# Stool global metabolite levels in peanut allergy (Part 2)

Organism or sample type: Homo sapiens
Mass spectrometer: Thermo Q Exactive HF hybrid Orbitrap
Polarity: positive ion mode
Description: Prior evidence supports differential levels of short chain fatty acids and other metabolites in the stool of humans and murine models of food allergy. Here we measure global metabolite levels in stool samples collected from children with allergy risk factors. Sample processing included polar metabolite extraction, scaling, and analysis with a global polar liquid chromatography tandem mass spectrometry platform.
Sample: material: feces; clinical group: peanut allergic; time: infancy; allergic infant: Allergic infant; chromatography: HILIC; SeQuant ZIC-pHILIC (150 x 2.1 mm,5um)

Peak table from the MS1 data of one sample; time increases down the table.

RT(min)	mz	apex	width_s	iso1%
9.66	203.1398	7.3e5	6	-
9.66	175.0584	4.5e5	8	-
9.66	252.1068	3.9e5	23	-
9.66	234.6512	3.9e5	26	-
9.66	298.1130	3.7e5	19	-
9.66	441.2303	1.7e5	15	-
9.66	407.1689	1.7e5	20	-
9.66	255.1355	1.7e5	14	-
9.66	145.1002	1.7e5	10	-
9.66	123.0410	1.6e5	14	-
9.66	118.0656	1.3e5	6	-
9.66	245.1852	1.0e5	17	-
9.69	250.1296	8.0e5	12	10
9.69	176.0922	6.0e5	17	-
9.69	314.0833	5.5e5	17	-
9.69	252.1089	4.6e5	28	-
9.69	298.1155	3.3e5	20	-
9.69	213.0983	3.0e5	39	-
9.69	146.0817	2.5e5	8	-
9.69	309.1309	1.6e5	10	-
9.69	293.1182	1.4e5	8	-
9.69	335.1259	1.1e5	6	-
9.71	234.6493	5.7e5	14	19
9.71	250.1275	5.6e5	14	15
9.71	182.1252	2.7e5	12	-
9.71	288.2045	2.5e5	23	-
9.71	367.1731	2.2e5	14	-
9.71	257.0837	2.2e5	20	26
9.71	473.1800	1.6e5	11	-
9.71	473.1750	1.5e5	11	-
9.71	293.1152	1.4e5	15	-
9.71	308.1357	1.3e5	12	-
9.71	535.2720	1.2e5	6	-
9.71	130.0504	1.2e5	14	-
9.74	275.0943	4.0e5	17	17
9.74	116.0491	3.3e5	15	-
9.74	367.1696	2.6e5	18	-
9.74	441.2251	2.5e5	15	-
9.74	264.1428	2.4e5	10	-
9.74	144.0660	2.0e5	22	-
